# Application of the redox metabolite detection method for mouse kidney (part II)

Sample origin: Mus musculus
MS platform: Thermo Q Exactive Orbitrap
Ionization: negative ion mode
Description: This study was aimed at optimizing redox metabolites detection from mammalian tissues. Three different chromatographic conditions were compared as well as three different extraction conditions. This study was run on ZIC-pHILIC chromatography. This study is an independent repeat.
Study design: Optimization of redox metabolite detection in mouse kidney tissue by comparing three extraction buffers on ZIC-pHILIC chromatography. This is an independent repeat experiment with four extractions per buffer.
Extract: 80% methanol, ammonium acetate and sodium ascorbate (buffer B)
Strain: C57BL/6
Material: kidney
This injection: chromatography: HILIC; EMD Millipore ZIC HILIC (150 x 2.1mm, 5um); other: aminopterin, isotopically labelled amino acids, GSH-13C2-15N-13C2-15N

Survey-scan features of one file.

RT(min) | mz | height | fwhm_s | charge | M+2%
8.92 | 377.141 | 9.5e4 | 6 | - | -
8.92 | 330.121 | 8.3e4 | 3 | - | -
8.94 | 693.266 | 3.8e5 | 13 | - | -
8.94 | 318.081 | 3.1e5 | 16 | - | -
8.94 | 470.061 | 5.5e5 | 10 | - | -
8.94 | 437.163 | 5.4e5 | 16 | - | -
8.94 | 381.543 | 5.1e5 | 7 | - | -
8.94 | 115.004 | 4.9e5 | 25 | - | -
8.94 | 171.014 | 4.4e5 | 6 | - | -
8.94 | 112.052 | 2.6e5 | 7 | - | -
8.94 | 358.128 | 2.2e5 | 16 | - | -
8.94 | 419.044 | 2.1e5 | 9 | - | -
8.94 | 72.017 | 1.8e5 | 25 | - | -
8.94 | 511.603 | 1.7e5 | 13 | - | -
8.94 | 576.203 | 1.5e5 | 9 | - | -
8.94 | 430.114 | 1.4e5 | 12 | - | -
8.94 | 360.070 | 1.4e5 | 6 | - | -
8.94 | 315.024 | 1.1e5 | 4 | - | -
8.94 | 340.078 | 1.1e5 | 10 | - | -
8.94 | 486.188 | 9.9e4 | 9 | - | -
8.94 | 284.125 | 8.1e4 | 4 | - | -
8.96 | 370.129 | 3.4e5 | 12 | 1 | -
8.96 | 303.139 | 1.6e5 | 7 | - | -
8.96 | 639.655 | 1.0e5 | 9 | - | -
8.96 | 318.071 | 8.6e4 | 14 | - | -
8.96 | 255.032 | 5.8e5 | 13 | - | -
8.96 | 231.099 | 4.6e5 | 16 | - | -
8.96 | 306.076 | 2.3e5 | 4 | - | -
8.96 | 318.121 | 2.3e5 | 13 | - | -
8.96 | 610.201 | 2.1e5 | 4 | - | -
8.96 | 352.084 | 1.8e5 | 14 | - | -
8.96 | 325.185 | 1.4e5 | 4 | - | -
8.96 | 557.189 | 1.3e5 | 7 | - | -
8.96 | 502.217 | 1.3e5 | 3 | - | -
8.96 | 597.181 | 9.1e4 | 4 | - | -
8.99 | 230.020 | 6.5e5 | 16 | - | -
8.99 | 860.267 | 5.1e5 | 12 | - | -
8.99 | 300.086 | 5.0e5 | 10 | - | -
8.99 | 418.149 | 4.3e5 | 13 | - | -
8.99 | 351.057 | 3.6e5 | 16 | - | -
8.99 | 605.164 | 3.5e5 | 12 | - | -
8.99 | 86.025 | 3.0e5 | 9 | - | -
8.99 | 367.052 | 2.9e5 | 19 | - | -
8.99 | 371.084 | 2.7e5 | 7 | - | -
8.99 | 227.115 | 2.5e5 | 4 | - | -
8.99 | 346.084 | 2.3e5 | 13 | - | -
8.99 | 332.111 | 2.2e5 | 4 | - | -
8.99 | 575.146 | 2.1e5 | 10 | - | -
8.99 | 625.143 | 2.0e5 | 4 | - | -
8.99 | 438.164 | 2.0e5 | 6 | - | -
8.99 | 389.171 | 1.9e5 | 9 | - | -
8.99 | 207.004 | 1.6e5 | 10 | - | -
8.99 | 258.038 | 1.6e5 | 6 | - | -
8.99 | 344.019 | 1.5e5 | 4 | - | -
8.99 | 382.044 | 1.4e5 | 11 | - | -
8.99 | 299.101 | 1.2e5 | 7 | - | -
8.99 | 294.069 | 1.1e5 | 9 | - | -
8.99 | 265.148 | 9.6e4 | 3 | - | -
9.01 | 346.127 | 5.9e5 | 16 | 1 | -
9.01 | 575.200 | 5.8e5 | 10 | - | -
9.01 | 644.270 | 4.4e5 | 10 | - | -
9.01 | 167.012 | 4.1e5 | 16 | - | -
9.01 | 376.138 | 3.4e5 | 9 | - | -
9.01 | 305.074 | 3.1e5 | 19 | - | -
9.01 | 985.281 | 3.1e5 | 7 | - | -
9.01 | 218.067 | 2.9e5 | 7 | - | -
9.01 | 213.017 | 2.7e5 | 10 | - | -
9.01 | 317.113 | 2.4e5 | 3 | - | -
9.01 | 169.008 | 2.4e5 | 12 | - | -
9.01 | 633.139 | 2.2e5 | 12 | - | -
9.01 | 79.526 | 2.0e5 | 9 | - | -
9.01 | 454.125 | 1.9e5 | 3 | - | -
9.01 | 403.093 | 1.3e5 | 3 | - | -
9.01 | 538.082 | 1.2e5 | 3 | - | -
9.01 | 282.091 | 1.2e5 | 4 | - | -
9.03 | 329.120 | 4.7e5 | 12 | - | -
9.03 | 485.184 | 4.5e5 | 14 | - | -
9.03 | 346.028 | 2.9e5 | 12 | - | -
9.03 | 637.197 | 2.1e5 | 9 | - | -
9.03 | 694.269 | 9.1e4 | 12 | - | -
9.04 | 243.083 | 2.8e5 | 16 | - | -
9.04 | 249.149 | 2.2e5 | 6 | - | -
9.04 | 261.149 | 1.9e5 | 4 | - | -
9.04 | 354.100 | 1.7e5 | 4 | - | -
9.04 | 250.145 | 1.5e5 | 4 | - | -
9.04 | 277.059 | 1.4e5 | 6 | - | -
9.04 | 557.143 | 1.4e5 | 13 | - | -
9.06 | 507.128 | 4.8e5 | 12 | - | -
9.06 | 188.009 | 3.7e5 | 10 | - | -
9.06 | 321.104 | 2.7e5 | 14 | - | -
9.06 | 258.100 | 2.5e5 | 6 | - | -
9.06 | 424.033 | 2.1e5 | 16 | - | -
9.06 | 286.105 | 1.9e5 | 4 | - | -
9.06 | 695.127 | 1.7e5 | 10 | - | -
9.06 | 297.048 | 1.5e5 | 6 | - | -
9.06 | 302.044 | 1.1e5 | 6 | - | -
9.08 | 345.142 | 1.8e5 | 10 | - | -
9.08 | 368.038 | 6.8e5 | 15 | 1 | -
9.08 | 172.524 | 6.6e5 | 13 | - | -
9.08 | 818.138 | 3.5e5 | 6 | - | -
